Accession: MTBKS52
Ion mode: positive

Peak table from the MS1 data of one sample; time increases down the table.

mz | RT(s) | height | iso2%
872.378 | 339 | 2.0e0 | -
115.965 | 340 | 1.3e1 | -
156.968 | 340 | 1.1e1 | -
117.968 | 340 | 4.1e0 | -
595.163 | 340 | 3.0e0 | -
142.969 | 341 | 9.1e0 | -
153.014 | 341 | 4.1e0 | -
124.954 | 341 | 3.0e0 | -
741.230 | 341 | 2.7e1 | -
102.134 | 341 | 3.0e0 | -
139.981 | 342 | 1.0e1 | -
100.503 | 342 | 7.3e0 | -
176.978 | 342 | 5.1e0 | -
131.930 | 342 | 3.0e0 | -
112.963 | 342 | 1.4e1 | -
579.148 | 344 | 2.5e1 | -
111.990 | 344 | 1.7e1 | -
169.986 | 344 | 1.6e1 | -
117.933 | 344 | 4.1e0 | -
1014.400 | 345 | 3.0e0 | -
493.140 | 345 | 1.5e1 | -
213.150 | 346 | 1.1e1 | -
130.006 | 346 | 6.1e0 | -
102.123 | 346 | 3.0e0 | -
110.521 | 346 | 2.0e0 | -
275.891 | 346 | 4.1e0 | -
186.961 | 347 | 3.5e1 | -
156.983 | 347 | 9.1e0 | -
149.952 | 347 | 8.7e0 | -
241.889 | 348 | 1.0e1 | -
113.021 | 348 | 5.1e0 | -
115.969 | 348 | 1.6e1 | -
184.991 | 348 | 1.1e1 | -
102.037 | 348 | 3.5e0 | -
124.957 | 349 | 5.1e0 | -
187.956 | 350 | 5.6e0 | -
117.936 | 350 | 5.1e0 | -
149.031 | 350 | 3.0e0 | -
169.988 | 351 | 1.3e1 | -
227.029 | 351 | 1.0e1 | -
113.018 | 351 | 6.4e0 | -
117.943 | 352 | 1.0e1 | -
102.101 | 353 | 4.1e0 | -
115.965 | 353 | 2.0e1 | -
159.969 | 353 | 1.5e1 | -
149.961 | 353 | 8.1e0 | -
117.967 | 353 | 3.0e0 | -
139.043 | 354 | 2.2e1 | -
233.992 | 354 | 1.3e1 | -
182.975 | 355 | 1.3e1 | -
143.960 | 355 | 9.6e0 | -
112.956 | 355 | 9.1e0 | -
155.000 | 356 | 1.3e1 | -
112.522 | 356 | 5.1e0 | -
165.989 | 356 | 5.1e0 | -
169.979 | 356 | 1.5e1 | -
112.017 | 357 | 2.8e1 | -
139.993 | 358 | 1.0e1 | -
171.998 | 359 | 1.2e1 | -
114.976 | 360 | 7.1e0 | -
159.969 | 360 | 1.4e1 | -
117.939 | 360 | 1.1e1 | -
700.194 | 361 | 1.8e1 | -
241.892 | 361 | 8.1e0 | -
110.019 | 363 | 1.8e1 | -
158.004 | 363 | 1.4e1 | -
659.194 | 364 | 2.7e1 | -
154.991 | 364 | 1.7e1 | -
171.154 | 364 | 5.1e0 | -
115.966 | 364 | 1.4e1 | -
660.210 | 365 | 1.0e1 | -
113.020 | 365 | 4.1e0 | -
186.963 | 365 | 3.9e1 | -
353.101 | 366 | 9.1e0 | -
689.221 | 366 | 3.5e1 | -
111.520 | 367 | 5.9e0 | -
1462.126 | 367 | 5.1e0 | -
102.029 | 367 | 4.1e0 | -
111.982 | 367 | 2.0e1 | -
145.935 | 367 | 1.6e1 | -
982.961 | 367 | 3.0e0 | -
110.022 | 368 | 1.9e1 | -
159.970 | 368 | 1.4e1 | -
1464.369 | 369 | 4.1e0 | -
126.955 | 369 | 5.1e0 | -
124.966 | 370 | 4.1e0 | -
204.965 | 370 | 4.1e0 | -
110.018 | 370 | 1.5e1 | -
130.011 | 370 | 9.1e0 | -
129.964 | 370 | 3.0e0 | -
113.027 | 371 | 3.0e0 | -
143.967 | 371 | 9.1e0 | -
102.125 | 371 | 3.0e0 | -
112.517 | 372 | 5.1e0 | -
109.025 | 372 | 4.1e0 | -
282.901 | 372 | 3.0e0 | -
158.002 | 373 | 1.6e1 | -
111.983 | 373 | 2.0e1 | -
131.974 | 374 | 5.1e0 | -
115.079 | 374 | 8.4e0 | -
100.075 | 374 | 2.0e0 | -
169.978 | 375 | 1.5e1 | -
159.968 | 375 | 1.5e1 | -
140.993 | 375 | 6.1e0 | -
803.286 | 376 | 3.0e0 | -
139.996 | 377 | 1.4e1 | -
100.513 | 377 | 1.2e1 | -
182.986 | 377 | 1.2e1 | -
690.219 | 377 | 8.1e0 | -
287.063 | 377 | 2.3e1 | -
114.970 | 377 | 1.2e1 | -
101.064 | 377 | 2.0e0 | -
179.149 | 378 | 1.0e1 | -
482.329 | 378 | 4.1e0 | -
509.163 | 378 | 4.1e0 | -
1298.985 | 378 | 3.0e0 | -
860.234 | 378 | 3.0e0 | -
257.224 | 379 | 9.1e0 | -
111.519 | 379 | 8.7e0 | -
1463.984 | 379 | 4.1e0 | -
215.169 | 379 | 3.0e0 | -
158.010 | 379 | 1.8e1 | -
100.016 | 379 | 4.1e0 | -
111.986 | 380 | 1.8e1 | -
258.891 | 380 | 1.1e1 | -
669.188 | 380 | 1.3e1 | -
167.984 | 380 | 2.0e0 | -
117.945 | 381 | 9.1e0 | -
112.018 | 381 | 3.1e1 | -
983.041 | 381 | 2.0e0 | -
146.980 | 381 | 2.0e0 | -
478.168 | 382 | 2.8e1 | -
1027.246 | 382 | 2.0e0 | -
114.976 | 382 | 1.4e1 | -
113.024 | 382 | 5.8e0 | -
112.520 | 383 | 5.1e0 | -
126.959 | 383 | 5.1e0 | -
145.934 | 384 | 1.4e1 | -
171.993 | 384 | 1.2e1 | -
303.893 | 384 | 7.1e0 | -
101.068 | 384 | 2.0e0 | -
102.513 | 384 | 3.0e0 | -
171.998 | 385 | 2.0e1 | -
154.994 | 385 | 1.7e1 | -
111.989 | 385 | 1.9e1 | -
130.011 | 385 | 1.0e1 | -
139.987 | 386 | 1.3e1 | -
159.967 | 386 | 1.3e1 | -
110.523 | 386 | 5.1e0 | -
139.991 | 386 | 7.2e0 | -
208.940 | 386 | 7.1e0 | -
113.019 | 386 | 5.1e0 | -
149.131 | 387 | 8.1e0 | -
419.107 | 387 | 1.4e1 | -
102.013 | 387 | 7.7e0 | -
100.012 | 387 | 6.1e0 | -
126.974 | 387 | 5.1e0 | -
269.166 | 388 | 4.1e0 | -
112.962 | 390 | 1.5e1 | -
126.962 | 390 | 7.1e0 | -
143.970 | 391 | 1.0e1 | -
142.958 | 391 | 4.1e0 | -
130.011 | 391 | 8.1e0 | -
129.957 | 391 | 4.1e0 | -
158.005 | 393 | 2.1e1 | -
109.520 | 393 | 2.0e0 | -
111.986 | 394 | 1.9e1 | -
182.996 | 394 | 1.2e1 | -
111.520 | 394 | 9.7e0 | -
141.001 | 394 | 5.1e0 | -
987.734 | 394 | 2.0e0 | -
158.009 | 394 | 2.1e1 | -
100.510 | 394 | 1.3e1 | -
143.966 | 394 | 1.3e1 | -
156.966 | 394 | 8.1e0 | -
169.980 | 395 | 1.4e1 | -
201.015 | 395 | 9.1e0 | -
153.993 | 396 | 5.5e0 | -
101.010 | 396 | 5.1e0 | -
100.515 | 396 | 1.0e1 | -
127.968 | 396 | 6.1e0 | -
223.995 | 396 | 4.1e0 | -
114.977 | 397 | 9.1e0 | -
301.253 | 397 | 4.1e0 | -
102.131 | 398 | 5.1e0 | -
176.983 | 398 | 5.1e0 | -
905.163 | 398 | 2.0e0 | -
110.019 | 400 | 2.4e1 | -
115.964 | 400 | 1.4e1 | -
236.945 | 400 | 9.1e0 | -
169.983 | 400 | 1.6e1 | -
391.298 | 401 | 5.1e0 | -
127.974 | 401 | 4.1e0 | -
112.962 | 401 | 9.1e0 | -
1911.026 | 401 | 2.0e0 | -
143.962 | 402 | 1.2e1 | -
392.276 | 402 | 3.0e0 | -
111.990 | 403 | 2.2e1 | -
129.954 | 403 | 5.1e0 | -
101.511 | 403 | 3.0e0 | -
114.973 | 403 | 1.2e1 | -
126.970 | 404 | 6.1e0 | -
182.960 | 404 | 6.1e0 | -
156.971 | 405 | 1.3e1 | -
153.954 | 405 | 3.0e0 | -
785.432 | 405 | 2.0e0 | -
1704.802 | 405 | 4.1e0 | -
111.518 | 406 | 8.1e0 | -
149.955 | 406 | 9.1e0 | -
102.510 | 406 | 2.0e0 | -
285.178 | 407 | 3.0e1 | -
100.513 | 407 | 1.8e1 | -
108.964 | 407 | 4.1e0 | -
112.963 | 407 | 1.8e1 | -
171.160 | 407 | 5.1e0 | -
117.963 | 408 | 8.1e0 | -
145.933 | 408 | 1.5e1 | -
145.962 | 408 | 6.8e0 | -
139.026 | 408 | 3.0e0 | -
115.967 | 410 | 2.2e1 | -
185.982 | 410 | 5.1e0 | -
102.132 | 410 | 4.1e0 | -
110.517 | 410 | 2.0e0 | -
182.981 | 411 | 1.3e1 | -
125.974 | 411 | 5.1e0 | -
131.971 | 411 | 4.1e0 | -
171.996 | 413 | 2.4e1 | -
130.007 | 413 | 1.3e1 | -
100.508 | 413 | 1.6e1 | -
149.965 | 413 | 6.1e0 | -
169.979 | 414 | 1.8e1 | -
185.994 | 414 | 3.0e0 | -
112.017 | 415 | 3.1e1 | -
140.972 | 415 | 4.1e0 | -
239.888 | 415 | 2.0e0 | -
111.518 | 415 | 9.1e0 | -
112.523 | 415 | 7.1e0 | -
145.935 | 416 | 1.0e1 | -
447.072 | 416 | 3.0e0 | -
158.006 | 417 | 1.5e1 | -
100.513 | 417 | 1.3e1 | -
236.946 | 417 | 1.3e1 | -
127.969 | 417 | 4.1e0 | -
253.902 | 417 | 3.0e0 | -
142.983 | 417 | 6.8e0 | -
139.993 | 418 | 1.5e1 | -
112.086 | 418 | 3.0e0 | -
100.010 | 419 | 6.1e0 | -
101.077 | 419 | 3.0e0 | -
115.971 | 419 | 1.7e1 | -
145.931 | 419 | 1.5e1 | -
498.158 | 420 | 8.4e0 | -
208.947 | 420 | 6.1e0 | -
184.985 | 421 | 1.4e1 | -
303.894 | 421 | 8.1e0 | -
112.016 | 421 | 2.8e1 | -
185.988 | 421 | 4.1e0 | -
111.987 | 422 | 2.7e1 | -
130.011 | 422 | 1.0e1 | -
158.010 | 422 | 1.7e1 | -
143.961 | 422 | 1.3e1 | -
153.985 | 422 | 6.1e0 | -
241.893 | 423 | 1.5e1 | -
110.524 | 423 | 3.0e0 | -
112.963 | 424 | 1.7e1 | -
102.508 | 424 | 3.0e0 | -
165.983 | 424 | 6.7e0 | -
138.981 | 424 | 4.1e0 | -
169.984 | 427 | 1.4e1 | -
714.238 | 427 | 2.0e0 | -
352.228 | 428 | 3.8e1 | -
107.086 | 428 | 8.1e0 | -
126.969 | 428 | 5.4e0 | -
307.091 | 428 | 1.9e1 | -
679.438 | 428 | 1.5e1 | -
133.105 | 428 | 1.4e1 | -
235.175 | 428 | 1.2e1 | -
135.117 | 428 | 1.2e1 | -
346.258 | 428 | 1.2e1 | -
764.283 | 428 | 7.1e0 | -
352.234 | 429 | 3.3e1 | -
265.227 | 429 | 6.1e0 | -
151.114 | 429 | 4.1e0 | -
194.579 | 429 | 4.1e0 | -
257.194 | 429 | 2.0e1 | -
301.083 | 429 | 1.6e1 | -
139.996 | 429 | 1.1e1 | -
159.117 | 430 | 1.1e1 | -
167.144 | 430 | 1.0e1 | -
165.985 | 430 | 7.1e0 | -
275.890 | 430 | 3.0e0 | -
112.966 | 431 | 1.2e1 | -
557.164 | 431 | 1.1e1 | -
204.970 | 431 | 4.1e0 | -
266.066 | 432 | 3.6e1 | -
171.108 | 432 | 5.1e0 | -
102.013 | 432 | 8.1e0 | -
125.965 | 432 | 6.1e0 | -
100.512 | 433 | 1.4e1 | -
241.890 | 433 | 1.0e1 | -
102.094 | 433 | 4.1e0 | -
114.974 | 434 | 1.2e1 | -
332.082 | 434 | 4.1e0 | -
102.127 | 434 | 4.1e0 | -
100.509 | 435 | 1.7e1 | -
142.988 | 435 | 6.1e0 | -
112.959 | 435 | 1.2e1 | -
112.520 | 435 | 1.1e1 | -
109.020 | 435 | 3.0e0 | -
137.993 | 436 | 5.9e0 | -
145.937 | 437 | 2.4e1 | -
117.960 | 437 | 9.1e0 | -
142.964 | 437 | 6.2e0 | -
187.968 | 437 | 4.1e0 | -
130.010 | 438 | 1.1e1 | -
113.015 | 438 | 8.1e0 | -
258.899 | 438 | 1.0e1 | -
110.020 | 439 | 2.5e1 | -
171.993 | 439 | 1.8e1 | -
126.956 | 442 | 6.1e0 | -
102.511 | 442 | 4.1e0 | -
304.889 | 442 | 3.0e0 | -
433.124 | 442 | 3.0e0 | -
158.007 | 443 | 1.8e1 | -
153.986 | 443 | 6.1e0 | -
149.957 | 443 | 6.1e0 | -
145.930 | 443 | 1.6e1 | -
114.974 | 443 | 1.4e1 | -
147.964 | 444 | 7.1e0 | -
127.044 | 444 | 6.1e0 | -
139.989 | 444 | 1.6e1 | -
141.002 | 444 | 7.1e0 | -
163.945 | 445 | 2.0e0 | -
100.510 | 445 | 1.4e1 | -
169.980 | 445 | 1.3e1 | -
139.991 | 448 | 1.4e1 | -
127.979 | 448 | 5.1e0 | -
110.519 | 448 | 3.0e0 | -
324.091 | 449 | 1.8e1 | -
112.965 | 449 | 1.4e1 | -
211.138 | 449 | 1.1e1 | -
112.523 | 449 | 6.1e0 | -
403.824 | 449 | 3.0e0 | -
145.927 | 449 | 8.5e0 | -
283.069 | 450 | 2.1e1 | -
294.133 | 450 | 9.6e0 | -
147.118 | 450 | 3.5e1 | -
111.519 | 450 | 7.4e0 | -
236.946 | 450 | 6.1e0 | -
223.979 | 450 | 3.0e0 | -
154.989 | 451 | 1.8e1 | -
112.962 | 451 | 1.8e1 | -
141.009 | 451 | 4.2e0 | -
156.984 | 451 | 5.2e0 | -
116.978 | 451 | 3.0e0 | -
171.997 | 452 | 1.3e1 | -
102.014 | 452 | 5.6e0 | -
182.988 | 452 | 1.2e1 | -
376.313 | 453 | 2.1e1 | -
387.181 | 453 | 3.2e1 | -
107.090 | 453 | 7.0e0 | -
112.519 | 453 | 5.1e0 | -
351.156 | 453 | 5.1e0 | -
362.302 | 454 | 3.1e1 | -
159.119 | 454 | 2.1e1 | -
613.317 | 454 | 2.1e1 | -
101.508 | 454 | 7.1e0 | -
685.456 | 454 | 5.1e0 | -
696.407 | 454 | 5.1e0 | -
111.082 | 454 | 5.1e0 | -
135.122 | 454 | 1.5e1 | -
113.018 | 454 | 8.1e0 | -
196.590 | 454 | 3.0e0 | -
149.134 | 455 | 3.7e1 | -
158.002 | 455 | 1.7e1 | -
612.316 | 455 | 1.9e1 | -
151.110 | 455 | 5.1e0 | -
111.984 | 456 | 1.7e1 | -
184.981 | 456 | 8.1e0 | -
112.017 | 456 | 3.9e1 | -
171.105 | 456 | 7.1e0 | -
155.975 | 456 | 4.6e0 | -
208.946 | 456 | 3.0e0 | -
115.967 | 457 | 2.4e1 | -
110.018 | 457 | 2.1e1 | -
100.512 | 458 | 2.0e1 | -
199.996 | 458 | 6.1e0 | -
238.072 | 458 | 3.9e1 | -
266.068 | 458 | 3.8e1 | -
271.098 | 458 | 2.5e1 | -
117.964 | 458 | 8.1e0 | -
100.019 | 458 | 3.0e0 | -
599.333 | 459 | 2.8e1 | -
135.125 | 459 | 1.2e1 | -
156.966 | 459 | 1.2e1 | -
197.160 | 459 | 3.6e1 | -
182.998 | 459 | 1.5e1 | -
137.137 | 459 | 1.4e1 | -
112.514 | 459 | 4.3e0 | -
133.104 | 460 | 1.4e1 | -
